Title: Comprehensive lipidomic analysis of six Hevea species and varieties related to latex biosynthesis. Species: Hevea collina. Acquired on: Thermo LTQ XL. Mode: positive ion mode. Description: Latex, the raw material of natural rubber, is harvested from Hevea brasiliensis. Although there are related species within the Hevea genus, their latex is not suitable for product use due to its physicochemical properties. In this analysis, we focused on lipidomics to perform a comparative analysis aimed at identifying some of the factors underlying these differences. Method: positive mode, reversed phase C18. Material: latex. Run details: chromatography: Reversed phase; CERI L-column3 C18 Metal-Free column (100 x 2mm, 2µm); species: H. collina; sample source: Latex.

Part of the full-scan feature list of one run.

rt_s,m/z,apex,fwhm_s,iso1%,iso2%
1103,1028.6,8.1e3,16,66,-
1103,1000.6,6.4e3,16,77,-
1103,849.5,4.7e3,12,-,-
1103,983.5,4.1e3,17,71,-
1107,814.6,7.2e3,31,-,-
1107,819.6,4.7e3,35,-,-
1110,762.3,4.7e3,68,-,-
1110,577.5,4.5e3,23,-,-
1110,519.2,4.2e3,72,-,-
1114,401.1,4.4e3,83,-,-
1118,429.1,6.9e3,141,-,-
1118,1106.6,6.0e3,99,-,-
1118,1004.3,3.0e3,54,-,-
1118,813.2,2.9e3,62,-,-
1126,359.0,5.6e3,222,-,-
1139,371.1,8.1e3,53,-,-
1139,341.1,7.3e3,54,-,-
1139,790.4,5.8e3,87,-,-
1139,223.1,5.4e3,107,-,-
1139,445.1,4.3e3,119,-,-
1143,770.6,8.7e3,16,-,-
1147,807.2,8.1e3,61,-,-
1147,729.4,7.2e3,16,-,-
1147,683.5,4.7e3,16,60,-
1147,428.3,4.1e3,24,-,-
1147,225.1,2.3e3,33,-,-
1151,668.5,7.7e3,16,-,-
1151,281.1,5.4e3,49,-,-
1155,629.5,6.2e3,24,-,-
1155,1258.6,5.7e3,247,-,-
1155,519.2,4.7e3,33,-,-
1155,415.1,4.7e3,103,-,-
1155,503.1,4.1e3,45,-,-
1163,746.6,7.2e3,20,-,-
1163,209.1,3.9e3,126,-,-
1167,383.3,6.4e3,25,-,-
1167,341.1,6.1e3,21,-,-
1167,497.2,5.3e3,45,-,-
1171,1003.3,4.7e3,146,-,-
1171,613.5,4.6e3,17,-,-
